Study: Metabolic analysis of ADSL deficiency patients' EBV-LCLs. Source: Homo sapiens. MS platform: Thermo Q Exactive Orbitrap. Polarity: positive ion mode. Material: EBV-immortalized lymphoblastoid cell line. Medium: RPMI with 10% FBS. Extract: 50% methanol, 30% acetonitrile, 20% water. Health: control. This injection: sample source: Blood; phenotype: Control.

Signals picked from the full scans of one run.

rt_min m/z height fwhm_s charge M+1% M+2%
10.34 130.037 6.1e5 10 - - -
10.34 301.112 3.2e5 6 - - -
10.34 134.058 2.1e5 5 - - -
10.34 432.280 1.9e5 13 - - -
10.34 106.086 1.9e5 14 - - -
10.36 388.112 4.5e5 9 - - -
10.36 345.075 4.3e5 9 - - -
10.36 513.126 3.7e5 10 - - -
10.36 656.251 2.2e5 6 - - -
10.36 331.059 1.8e5 6 - - -
10.36 167.081 1.6e5 9 - - -
10.36 468.389 1.6e5 16 - - -
10.36 403.131 1.4e5 9 - - -
10.36 232.040 1.4e5 5 - - -
10.36 174.087 1.4e5 14 - - -
10.36 380.337 1.3e5 11 - - -
10.38 131.118 3.9e5 11 - - -
10.38 147.029 3.2e5 5 - - -
10.38 98.984 2.3e5 5 - - -
10.38 104.065 2.2e5 9 - - -
10.38 190.098 2.1e5 28 - - -
10.38 427.154 2.0e5 11 - - -
10.38 499.111 1.6e5 6 - - -
10.38 205.108 1.4e5 30 - - -
10.38 667.161 1.3e5 5 - - -
10.40 313.176 2.1e5 19 - - -
10.40 212.124 1.7e5 13 - - -
10.40 104.081 1.7e5 8 - - -
10.40 301.143 1.4e5 10 - - -
10.40 372.186 1.1e5 14 - - -
10.43 217.017 2.3e5 8 - - -
10.43 146.081 1.8e5 25 - - -
10.43 213.022 1.7e5 8 - - -
10.43 104.059 1.6e5 11 - - -
10.43 251.070 1.5e5 10 - - -
10.43 208.127 1.5e5 9 - - -
10.43 186.113 1.5e5 40 - - -
10.43 215.125 1.5e5 13 - - -
10.43 139.050 1.3e5 16 - - -
10.43 317.154 1.2e5 15 - - -
